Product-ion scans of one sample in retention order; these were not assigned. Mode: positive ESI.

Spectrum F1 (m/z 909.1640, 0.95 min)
82.9800(51%)
151.9298(22%)
268.1089(30%)
434.9591(100%)
436.9725(25%)
483.0034(39%)
487.8841(24%)
511.0070(39%)
512.0098(70%)
513.0096(28%)
531.0306(23%)
556.0220(35%)
568.0121(35%)
583.0171(32%)
612.0125(42%)
613.0427(27%)
642.0242(88%)
642.0520(61%)
643.0266(87%)
643.0612(48%)
644.0223(62%)
660.0591(22%)

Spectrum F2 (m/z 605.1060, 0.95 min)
205.9960(22%)
222.0077(19%)
250.0017(84%)
260.9989(15%)
261.0148(20%)
261.9861(37%)
264.9822(17%)
265.9961(17%)
268.1068(39%)
278.0136(49%)
278.9940(16%)
292.0074(17%)
322.0224(93%)
323.0178(36%)
324.0285(29%)
341.0233(89%)
341.0374(35%)
425.0377(19%)
472.0670(47%)
473.0748(100%)
475.0712(20%)
543.0875(37%)

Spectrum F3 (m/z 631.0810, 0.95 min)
246.0136(6%)
250.0019(19%)
255.1032(6%)
262.0033(7%)
268.1030(7%)
322.0269(48%)
335.0267(8%)
363.0612(6%)
382.0192(6%)
406.0057(7%)
419.0423(6%)
420.0354(6%)
453.0271(16%)
453.0451(26%)
464.0219(8%)
481.0330(100%)
482.0466(23%)
499.0433(7%)
613.0756(45%)
613.0955(14%)
614.0862(11%)
631.0841(17%)

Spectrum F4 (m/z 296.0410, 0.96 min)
131.9591(37%)
137.0745(63%)
139.0980(87%)
152.0552(62%)
155.0053(36%)
182.0455(35%)
190.9959(34%)
195.9124(56%)
201.0505(50%)
207.9007(37%)
213.0219(50%)
217.0383(34%)
237.0560(46%)
247.9525(37%)
248.0825(39%)
250.1105(42%)
254.9933(87%)
257.0224(36%)
259.1005(43%)
277.1381(59%)
281.0493(100%)
294.1763(54%)

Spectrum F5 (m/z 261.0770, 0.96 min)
105.0098(40%)
113.9786(41%)
118.9478(75%)
120.0445(58%)
151.9202(57%)
179.0395(46%)
179.9696(45%)
180.9827(100%)
182.9134(41%)
196.0476(49%)
196.9916(37%)
200.0616(56%)
202.9842(45%)
203.0350(61%)
207.0280(43%)
219.0000(40%)
220.0101(62%)
221.9887(44%)
222.0997(56%)
223.9108(60%)
241.9214(48%)
261.0756(42%)

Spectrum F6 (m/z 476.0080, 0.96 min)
187.0243(28%)
189.9861(33%)
207.9913(51%)
221.9939(36%)
250.0068(47%)
258.9903(33%)
261.9928(100%)
262.0091(58%)
285.0087(31%)
303.0086(73%)
304.0190(28%)
306.0268(30%)
315.0214(28%)
315.0655(32%)
322.0132(74%)
326.9818(31%)
334.0184(30%)
345.0190(61%)
373.0015(44%)
373.3694(30%)
393.9821(29%)
458.0339(33%)

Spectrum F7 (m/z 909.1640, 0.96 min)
136.0600(34%)
152.0594(21%)
319.9259(32%)
442.9888(21%)
476.0855(22%)
495.9954(21%)
501.3712(35%)
507.9892(19%)
514.0153(35%)
552.9744(19%)
555.1031(24%)
567.9825(24%)
611.1079(23%)
612.9101(23%)
621.3237(26%)
632.0099(23%)
639.0297(31%)
643.0414(100%)
643.0716(23%)
681.9866(21%)
684.3333(21%)
865.0519(34%)

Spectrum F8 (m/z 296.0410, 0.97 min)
136.0546(20%)
151.9804(21%)
169.0300(19%)
182.1059(21%)
193.9874(22%)
208.9902(17%)
212.9808(24%)
213.0331(21%)
215.0050(33%)
230.9864(18%)
236.0161(20%)
237.0010(22%)
252.0485(30%)
254.0003(22%)
254.9410(36%)
254.9857(17%)
255.0330(32%)
256.1476(25%)
258.0042(41%)
278.1236(28%)
281.0479(100%)
282.0512(19%)

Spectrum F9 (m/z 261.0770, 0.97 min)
132.9060(55%)
133.9084(69%)
148.0657(57%)
151.9269(80%)
155.9694(57%)
167.0038(61%)
174.0148(69%)
177.0113(53%)
178.9075(66%)
181.9968(81%)
183.0112(57%)
184.0625(58%)
190.0546(83%)
191.0329(84%)
219.0751(57%)
219.9380(56%)
220.9846(100%)
222.0182(79%)
223.0312(76%)
223.0746(71%)
223.9983(71%)
246.2327(71%)

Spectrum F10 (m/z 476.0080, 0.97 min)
132.9563(31%)
161.9607(34%)
248.9932(33%)
249.9982(81%)
253.0438(30%)
298.9300(54%)
303.0156(42%)
306.0330(31%)
307.9648(31%)
322.0249(50%)
343.0480(33%)
344.0034(100%)
347.0121(66%)
356.0294(31%)
373.0110(31%)
373.8912(30%)
374.9643(28%)
388.9585(34%)
412.9297(36%)
416.0522(36%)
434.0671(41%)
448.3368(32%)

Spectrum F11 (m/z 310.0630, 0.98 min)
136.0621(100%)
137.0629(4%)
164.9481(6%)
180.0875(76%)
181.0892(5%)
182.9610(10%)
191.0347(10%)
192.9457(5%)
226.9992(4%)
264.0613(29%)
267.0570(4%)
274.0720(17%)
275.0555(37%)
276.0619(7%)
292.0544(8%)
292.0845(16%)

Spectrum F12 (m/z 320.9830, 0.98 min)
132.9587(72%)
172.9711(44%)
173.9625(100%)
178.9793(35%)
185.9595(41%)
188.9818(45%)
193.9769(67%)
199.9699(46%)
203.0063(43%)
234.9614(46%)
234.9814(43%)
237.9510(41%)
237.9976(36%)
238.9901(34%)
239.0054(44%)
239.0216(51%)
240.9839(43%)
249.0237(38%)
263.0133(52%)
267.0051(70%)
284.1054(57%)
305.0246(43%)

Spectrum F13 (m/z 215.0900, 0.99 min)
77.0378(20%)
86.1001(32%)
98.0635(14%)
101.0576(14%)
126.9736(14%)
127.0261(15%)
128.9602(19%)
130.0492(100%)
131.9271(83%)
132.9401(18%)
141.0072(45%)
143.0540(14%)
145.0477(15%)
147.9979(34%)
158.0549(14%)
169.9797(35%)
169.9969(16%)
174.9626(23%)
183.9402(15%)
190.0849(15%)
201.0435(94%)
215.0930(25%)

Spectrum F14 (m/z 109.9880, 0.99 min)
82.0356(100%)

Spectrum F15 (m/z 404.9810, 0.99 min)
111.0808(49%)
136.0643(81%)
172.0510(53%)
183.0010(40%)
193.0605(49%)
196.0676(43%)
205.0807(89%)
207.9480(44%)
229.9845(67%)
235.9948(44%)
252.1118(42%)
259.0044(44%)
276.9761(41%)
286.2273(49%)
319.9756(63%)
320.9891(54%)
321.0104(41%)
325.1365(100%)
330.9925(45%)
363.0251(55%)
363.9976(59%)
366.9867(61%)

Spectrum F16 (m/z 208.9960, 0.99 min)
77.0355(11%)
96.9609(11%)
126.0001(7%)
126.9473(17%)
129.9649(10%)
137.0607(10%)
139.9685(6%)
146.9746(7%)
150.0482(8%)
150.0587(17%)
162.0406(6%)
165.0536(7%)
167.9771(21%)
168.9819(8%)
169.9928(8%)
171.0254(11%)
188.0239(6%)
190.0346(8%)
191.0349(100%)
192.0388(15%)
194.0916(7%)
194.1173(7%)

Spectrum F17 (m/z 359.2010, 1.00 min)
86.0933(39%)
114.9511(29%)
127.9604(29%)
151.0154(27%)
188.9807(25%)
196.8848(26%)
199.9783(28%)
205.9945(38%)
212.9831(29%)
214.9980(24%)
224.0472(43%)
225.0679(30%)
228.0096(32%)
241.9441(65%)
260.9983(28%)
262.0013(28%)
275.9778(29%)
295.1029(27%)
296.0353(27%)
321.0178(30%)
322.9481(39%)
341.0181(100%)

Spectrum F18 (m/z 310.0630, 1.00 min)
136.0622(100%)
137.0643(7%)
162.0762(5%)
164.9514(6%)
180.0892(81%)
181.0866(4%)
190.0482(5%)
191.0334(15%)
192.0326(7%)
207.0295(8%)
219.0686(5%)
226.9502(5%)
264.0641(14%)
274.0570(5%)
274.0719(11%)
275.0566(46%)
276.0601(4%)
292.0439(10%)
292.0646(8%)
292.0839(9%)
293.0847(8%)

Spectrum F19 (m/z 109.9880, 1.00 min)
65.0385(20%)
82.0361(100%)

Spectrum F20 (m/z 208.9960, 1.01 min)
96.9374(5%)
100.9748(5%)
126.9468(16%)
128.9632(11%)
135.0415(8%)
137.0615(8%)
142.9062(5%)
149.0113(6%)
150.0570(5%)
163.0350(9%)
164.0490(7%)
165.0582(11%)
167.9733(13%)
169.9804(7%)
169.9968(7%)
170.9868(7%)
173.0672(6%)
187.0180(5%)
191.0342(100%)
192.0369(6%)
192.0626(7%)
194.0940(7%)

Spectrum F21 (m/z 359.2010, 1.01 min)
128.0705(35%)
158.9343(27%)
172.9814(57%)
177.0504(32%)
185.9561(36%)
185.9663(27%)
187.9926(48%)
211.9742(28%)
226.9985(37%)
245.0706(33%)
245.1946(38%)
246.0109(36%)
261.0088(48%)
272.0019(27%)
282.9728(35%)
284.9095(37%)
288.0189(46%)
298.9035(29%)
313.0798(35%)
341.0243(100%)
342.0273(38%)
342.0430(30%)

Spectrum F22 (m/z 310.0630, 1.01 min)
136.0621(64%)
137.0581(4%)
162.0785(6%)
180.0875(100%)
191.0324(10%)
206.9558(8%)
207.0295(5%)
247.0604(5%)
264.0623(21%)
274.0744(20%)
275.0542(24%)
275.0788(6%)
292.0556(10%)
292.0796(16%)
293.0966(7%)

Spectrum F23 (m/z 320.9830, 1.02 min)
114.9488(43%)
126.9481(21%)
132.9562(30%)
141.9648(21%)
144.9604(61%)
155.9839(19%)
162.9662(20%)
163.0412(24%)
170.9946(26%)
173.9689(22%)
174.9662(100%)
188.9888(38%)
200.9895(23%)
201.9789(21%)
229.9986(21%)
231.0051(22%)
235.0197(25%)
261.0016(29%)
261.0419(24%)
276.9866(27%)
279.0312(29%)
281.1202(29%)

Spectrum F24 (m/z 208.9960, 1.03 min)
80.0441(12%)
96.9609(11%)
112.9800(13%)
126.9497(43%)
127.9821(13%)
128.0695(12%)
135.0464(21%)
143.9666(11%)
146.9779(14%)
150.0488(13%)
150.0611(12%)
167.9734(24%)
167.9877(13%)
168.9808(13%)
171.0176(23%)
183.9321(13%)
191.0236(27%)
191.0368(100%)
191.0843(24%)
193.0601(13%)
194.0829(18%)
194.1099(10%)

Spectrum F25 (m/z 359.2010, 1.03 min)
142.9828(52%)
170.9726(52%)
173.9613(52%)
188.9849(57%)
198.0344(48%)
203.0141(44%)
240.0866(42%)
242.0460(42%)
265.1104(40%)
269.9380(41%)
277.9523(53%)
284.0204(53%)
288.1421(44%)
292.9977(44%)
295.1727(40%)
298.0905(92%)
300.8699(100%)
310.0345(57%)
318.0192(97%)
321.0149(56%)
325.2401(58%)
341.0162(92%)

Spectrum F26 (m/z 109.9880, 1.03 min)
82.0406(100%)
94.0391(85%)
94.0657(49%)

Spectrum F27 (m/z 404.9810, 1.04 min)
156.9889(59%)
188.9843(54%)
200.0051(51%)
243.9176(65%)
246.8583(48%)
254.9127(48%)
259.0138(58%)
270.8915(79%)
274.0488(76%)
281.1731(51%)
289.0346(71%)
301.9705(64%)
302.0158(68%)
302.9922(70%)
304.9878(100%)
307.9958(81%)
322.1872(59%)
325.0180(61%)
325.1854(48%)
327.9230(48%)
347.1149(52%)
349.0146(67%)

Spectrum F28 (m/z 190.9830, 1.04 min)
107.9616(4%)
109.9484(7%)
110.0735(10%)
111.0443(6%)
113.9409(6%)
124.9682(6%)
129.9779(5%)
135.0376(13%)
138.0670(100%)
148.0602(4%)
149.0233(4%)
149.0759(12%)
150.0739(95%)
151.0756(5%)
152.0565(7%)
152.0765(7%)
158.9886(5%)
163.0801(5%)
174.0281(7%)

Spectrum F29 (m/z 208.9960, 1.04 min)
70.0705(20%)
84.9590(13%)
107.0532(12%)
126.9491(34%)
128.9512(18%)
137.0592(12%)
139.9998(11%)
148.0657(12%)
150.0526(14%)
152.0705(19%)
165.0624(15%)
166.9595(11%)
167.9744(33%)
169.0373(10%)
171.0093(11%)
171.0281(16%)
176.0656(13%)
189.0245(10%)
190.0752(18%)
191.0342(100%)
192.0392(11%)
194.0821(27%)

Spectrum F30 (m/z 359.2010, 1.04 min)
144.9639(55%)
170.0392(41%)
173.9549(73%)
189.0809(41%)
189.9757(75%)
199.0000(45%)
199.9790(50%)
200.9791(73%)
214.0405(40%)
253.9713(41%)
261.9998(59%)
277.8740(47%)
289.1217(41%)
317.9706(59%)
320.8978(46%)
320.9648(38%)
321.0157(100%)
324.0483(58%)
326.9676(50%)
341.0304(93%)
342.0205(72%)
359.2019(66%)

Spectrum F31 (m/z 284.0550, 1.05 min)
135.0303(11%)
152.0566(100%)
153.0613(6%)
200.0002(16%)
241.9579(4%)
242.9966(5%)
243.9900(11%)
267.0027(5%)
268.9778(11%)

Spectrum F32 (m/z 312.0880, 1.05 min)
136.0609(13%)
137.0675(5%)
162.0719(11%)
180.0872(100%)
181.0927(7%)
191.0500(4%)
294.0682(5%)

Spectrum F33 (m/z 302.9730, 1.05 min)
102.0923(17%)
114.9490(30%)
144.9567(16%)
170.9725(17%)
172.8624(42%)
173.8757(16%)
173.9755(18%)
174.0390(50%)
174.9672(14%)
184.8721(12%)
186.0329(11%)
188.9867(14%)
200.9884(45%)
201.9785(11%)
217.8619(35%)
218.8679(11%)
227.8713(12%)
261.0052(100%)
261.9745(13%)
262.8557(22%)
264.9956(25%)
265.9948(12%)

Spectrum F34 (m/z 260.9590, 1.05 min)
99.0826(43%)
121.0633(39%)
144.1038(79%)
153.0091(41%)
154.9631(38%)
160.0871(39%)
165.9030(36%)
168.0264(41%)
172.0203(45%)
178.0826(38%)
178.9823(45%)
179.9789(45%)
182.0175(37%)
182.9137(45%)
188.0443(38%)
195.9651(40%)
200.9858(42%)
206.0444(46%)
216.0011(57%)
234.0782(100%)
236.0707(39%)
246.0902(37%)

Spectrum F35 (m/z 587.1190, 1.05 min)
135.0389(29%)
152.0522(27%)
171.0669(33%)
173.9615(60%)
174.9573(36%)
174.9728(70%)
199.9784(100%)
200.9845(27%)
216.9754(68%)
233.9793(31%)
242.9953(34%)
258.9883(59%)
259.9961(40%)
296.9836(29%)
302.6887(45%)
303.0130(86%)
304.0212(36%)
321.0186(61%)
361.2112(28%)
392.8761(44%)
456.0986(37%)
540.1260(54%)

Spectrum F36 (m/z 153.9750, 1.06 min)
72.9381(5%)
113.9643(7%)
135.0304(100%)
136.0147(39%)
136.0315(23%)

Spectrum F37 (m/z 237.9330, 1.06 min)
128.9623(18%)
152.0302(22%)
153.0306(33%)
154.9774(27%)
155.0023(14%)
155.9724(21%)
156.9623(35%)
156.9765(15%)
163.0431(17%)
181.9789(18%)
183.9294(21%)
186.0399(15%)
193.0634(41%)
195.9842(14%)
197.9831(100%)
198.0163(21%)
199.0096(17%)
200.0029(35%)
201.0007(23%)
210.0678(19%)
220.1579(15%)
223.0806(19%)

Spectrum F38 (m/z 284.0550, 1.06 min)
135.0307(7%)
139.9789(11%)
151.9792(9%)
152.0566(100%)
157.8729(7%)
169.9899(10%)
172.8600(6%)
182.9593(11%)
198.0047(5%)
200.0006(59%)
201.0000(8%)
201.8659(13%)
213.8861(8%)
242.9936(7%)
243.9845(20%)
243.9974(22%)
244.9942(8%)
246.0031(5%)
251.1822(7%)
265.0475(5%)
266.9947(19%)
268.9781(19%)

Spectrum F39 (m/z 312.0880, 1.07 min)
136.0644(11%)
137.0588(4%)
137.0684(5%)
162.0670(4%)
180.0888(100%)
181.0878(7%)
276.0601(6%)

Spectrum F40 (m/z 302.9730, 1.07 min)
102.0890(27%)
128.8728(15%)
158.9781(17%)
172.8613(35%)
173.8680(71%)
180.1056(23%)
184.9574(17%)
186.0823(15%)
186.9713(19%)
186.9851(18%)
200.9842(15%)
213.9887(15%)
214.9773(15%)
216.9754(15%)
218.9942(18%)
236.8999(16%)
240.0239(15%)
259.0085(17%)
260.9845(22%)
261.0116(100%)
264.9932(20%)
285.0993(34%)

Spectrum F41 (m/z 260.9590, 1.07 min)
97.0667(35%)
120.0120(47%)
132.9513(46%)
144.9561(56%)
148.0608(47%)
149.0309(46%)
151.9243(45%)
178.9960(46%)
180.0367(57%)
180.9857(42%)
189.0336(36%)
189.0541(41%)
207.0323(100%)
207.0638(55%)
218.9935(78%)
220.9275(41%)
221.1774(42%)
221.9803(44%)
222.9940(53%)
224.0014(63%)
236.0703(70%)
243.0838(35%)

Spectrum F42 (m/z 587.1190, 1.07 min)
144.9579(26%)
170.9741(23%)
173.9581(39%)
174.9686(28%)
199.9766(100%)
200.9860(22%)
216.9804(62%)
230.9938(20%)
242.9955(22%)
258.9926(23%)
260.0025(24%)
260.9944(21%)
261.0131(34%)
262.0023(17%)
285.0038(20%)
303.0127(89%)
303.0280(36%)
304.0250(26%)
305.0151(16%)
320.0063(19%)
321.0245(19%)
323.0299(28%)

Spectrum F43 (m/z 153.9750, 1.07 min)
72.9368(15%)
113.9628(26%)
135.0305(100%)
136.0146(42%)
136.0342(21%)
138.0204(10%)
141.0462(5%)

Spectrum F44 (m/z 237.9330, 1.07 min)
83.0175(25%)
97.0003(21%)
124.9683(19%)
141.9926(23%)
143.9868(23%)
151.9786(18%)
154.9798(51%)
156.9590(41%)
161.9741(22%)
167.9685(22%)
169.9947(32%)
174.9660(31%)
183.9442(21%)
195.9400(26%)
195.9878(20%)
196.9985(33%)
197.9837(84%)
198.0203(23%)
198.9777(33%)
199.0282(19%)
199.9989(100%)
221.1296(44%)

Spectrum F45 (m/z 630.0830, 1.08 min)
111.0428(42%)
200.9878(29%)
216.9734(32%)
231.0836(56%)
242.9948(87%)
246.9950(36%)
261.0062(57%)
317.9800(32%)
359.9790(33%)
378.9041(38%)
406.0070(81%)
406.9928(31%)
424.0114(37%)
512.3074(33%)
527.2778(34%)
534.0476(36%)
535.0402(36%)
552.0471(30%)
576.0704(33%)
594.0682(100%)
595.0772(64%)
612.0804(82%)

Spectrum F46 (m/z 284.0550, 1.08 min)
111.0456(11%)
112.9695(11%)
152.0556(34%)
157.8770(14%)
164.9490(14%)
169.9901(31%)
172.8642(11%)
173.0142(16%)
189.0696(10%)
199.0107(15%)
200.0007(100%)
201.0062(18%)
201.8625(16%)
213.8923(13%)
225.9906(10%)
242.9885(18%)
243.9917(65%)
245.0035(13%)
246.9867(14%)
265.0994(13%)
266.9970(16%)
268.9810(33%)

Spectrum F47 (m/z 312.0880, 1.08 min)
136.0627(16%)
162.0761(6%)
180.0889(100%)
181.0901(10%)
273.1012(5%)
275.0685(4%)
276.0618(8%)

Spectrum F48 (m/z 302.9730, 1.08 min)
114.9454(26%)
129.8777(33%)
146.9722(22%)
169.9671(21%)
170.9704(28%)
172.8632(42%)
172.9772(26%)
173.8687(47%)
182.1488(24%)
195.9749(21%)
200.9850(35%)
216.9959(21%)
218.9885(20%)
222.0131(21%)
239.9704(20%)
244.9300(24%)
261.0046(100%)
263.0153(30%)
263.9804(33%)
268.9766(54%)
285.1003(30%)
287.0668(34%)

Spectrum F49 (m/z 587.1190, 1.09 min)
111.0452(25%)
173.9607(47%)
174.9676(63%)
184.8803(14%)
185.9492(13%)
188.9836(41%)
199.9733(38%)
200.9827(33%)
200.9987(13%)
216.9787(29%)
230.9965(33%)
242.9959(36%)
258.9911(23%)
260.0035(15%)
261.0024(70%)
263.0053(14%)
303.0176(100%)
320.0286(18%)
321.0153(20%)
321.0323(24%)
344.0255(15%)
419.0764(13%)

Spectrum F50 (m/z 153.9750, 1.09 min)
72.9372(40%)
113.9653(100%)
135.0316(99%)
136.0152(59%)
136.0379(9%)
138.0193(34%)
141.0434(8%)

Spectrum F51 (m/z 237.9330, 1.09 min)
98.9750(23%)
144.9527(22%)
146.0055(20%)
149.9632(28%)
153.0288(25%)
153.9765(20%)
153.9926(34%)
155.9726(33%)
156.0112(38%)
156.9612(61%)
176.0030(21%)
189.0866(26%)
195.9312(21%)
195.9954(45%)
196.9937(21%)
197.9818(100%)
199.9957(52%)
200.0102(23%)
200.9822(43%)
201.0123(29%)
202.0074(22%)
209.0912(40%)

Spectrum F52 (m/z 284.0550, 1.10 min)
93.0403(12%)
126.9494(13%)
136.0643(12%)
152.0492(16%)
158.9974(21%)
169.9913(39%)
182.9610(11%)
187.9430(11%)
197.9903(12%)
200.0005(100%)
201.0208(14%)
202.0078(14%)
207.9829(17%)
213.8834(19%)
225.9947(12%)
242.9986(26%)
243.9895(53%)
250.9701(23%)
266.9909(15%)
267.0067(22%)
267.9930(16%)
268.9795(27%)

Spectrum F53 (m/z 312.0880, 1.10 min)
136.0610(16%)
137.0639(8%)
180.0870(100%)
181.0941(5%)
265.0628(7%)
273.1147(6%)
276.0564(6%)
280.0331(4%)

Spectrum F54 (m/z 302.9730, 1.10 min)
102.0901(24%)
128.9566(20%)
129.8793(14%)
132.9591(34%)
157.9658(15%)
172.8601(32%)
173.8706(16%)
174.8685(18%)
182.9781(15%)
200.9846(43%)
205.9970(14%)
214.9287(15%)
217.8634(16%)
218.8711(14%)
223.0482(15%)
241.9604(22%)
261.0049(100%)
262.0078(18%)
263.0035(16%)
268.9735(14%)
285.0932(17%)
285.1069(36%)

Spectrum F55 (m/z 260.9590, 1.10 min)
86.0987(20%)
102.0535(29%)
123.1214(20%)
144.0972(30%)
148.0612(36%)
153.0551(26%)
172.9693(22%)
177.9554(26%)
178.9655(20%)
181.9919(33%)
182.9708(45%)
207.0658(37%)
217.0090(21%)
217.0563(19%)
218.9947(100%)
219.0638(19%)
219.9961(26%)
222.9911(22%)
223.1052(23%)
225.9987(21%)
234.0728(21%)
244.1328(22%)

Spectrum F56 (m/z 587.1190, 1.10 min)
111.0449(19%)
171.0634(14%)
173.9637(20%)
174.9698(57%)
185.9591(16%)
186.9698(16%)
187.9760(17%)
188.9836(45%)
199.9745(57%)
200.9840(28%)
203.0041(17%)
215.9741(17%)
230.9935(31%)
242.9961(24%)
260.0012(21%)
261.0043(76%)
263.0053(28%)
302.0050(19%)
303.0132(100%)
305.0223(15%)
320.0191(33%)
321.0250(38%)

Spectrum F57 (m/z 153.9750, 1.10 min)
70.9390(6%)
72.9365(25%)
112.0397(4%)
112.9686(5%)
113.0500(4%)
113.9636(100%)
115.0012(5%)
120.0088(23%)
135.0316(69%)
136.0149(26%)
136.0332(13%)
138.0118(9%)
138.0208(31%)

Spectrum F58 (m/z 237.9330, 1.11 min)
128.9634(29%)
140.9697(25%)
147.0670(26%)
150.0970(25%)
151.9795(23%)
154.9788(20%)
156.0119(30%)
156.9550(27%)
156.9634(100%)
159.0239(33%)
166.0576(31%)
167.0460(21%)
173.0064(25%)
173.9875(29%)
197.9843(77%)
198.9698(35%)
199.0209(20%)
199.9915(21%)
200.0066(51%)
208.0705(21%)
220.0612(21%)
220.1405(25%)

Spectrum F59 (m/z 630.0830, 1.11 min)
83.0509(26%)
111.0461(24%)
153.0526(34%)
174.9678(25%)
189.0739(28%)
216.9802(18%)
231.0854(22%)
303.0171(38%)
345.9869(19%)
361.9669(24%)
362.9810(17%)
363.9804(22%)
403.9781(15%)
406.0022(15%)
421.9968(16%)
424.0119(16%)
468.9649(16%)
534.0417(21%)
552.0515(20%)
576.0623(24%)
594.0628(100%)
612.0842(53%)

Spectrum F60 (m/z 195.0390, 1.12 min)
110.0716(9%)
113.9642(6%)
114.9470(4%)
138.0672(100%)
139.0688(7%)
155.9738(11%)
178.0700(8%)

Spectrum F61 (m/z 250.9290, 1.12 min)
136.0631(100%)
137.9679(16%)
147.9902(11%)
148.9090(10%)
151.9280(12%)
160.9835(11%)
165.0539(10%)
167.9720(13%)
169.9050(11%)
173.0400(13%)
173.9946(21%)
205.0180(18%)
209.0272(18%)
211.0544(11%)
212.0025(20%)
212.0426(29%)
213.0038(19%)
213.0255(25%)
213.9875(10%)
223.0198(15%)
232.0746(23%)
234.0749(14%)

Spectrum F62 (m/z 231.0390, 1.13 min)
86.0558(18%)
99.0467(28%)
111.0474(71%)
145.0098(28%)
146.9745(28%)
148.9934(20%)
153.0275(17%)
168.0002(18%)
176.1045(55%)
180.0717(48%)
184.0907(27%)
187.0589(26%)
189.0213(20%)
189.0419(20%)
190.9884(21%)
192.9770(20%)
193.9288(90%)
198.0768(38%)
202.0811(100%)
212.0556(22%)
212.9960(18%)
213.0383(21%)

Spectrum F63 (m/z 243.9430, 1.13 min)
107.0835(41%)
121.9710(42%)
130.0571(30%)
133.9625(27%)
137.9649(21%)
138.9727(56%)
139.9773(29%)
142.0214(21%)
162.9915(67%)
181.1317(21%)
183.0333(23%)
184.0066(23%)
186.0522(23%)
188.9019(22%)
200.0023(27%)
200.0785(45%)
205.0351(29%)
205.9865(26%)
210.9583(27%)
217.9798(27%)
219.0686(39%)
228.0124(100%)

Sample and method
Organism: Lecanicillium psalliotae
Mass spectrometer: Xevo TQ MS
Study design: Pure cultures of the hyperparasitic fungus Lecanicillium psalliotae were grown on different solid substrates (oats, brown rice, white rice, coffee) to compare their metabolite profiles. Runs include blanks and a pooled QC.
Sample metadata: medium: oats; strain: H35
Project: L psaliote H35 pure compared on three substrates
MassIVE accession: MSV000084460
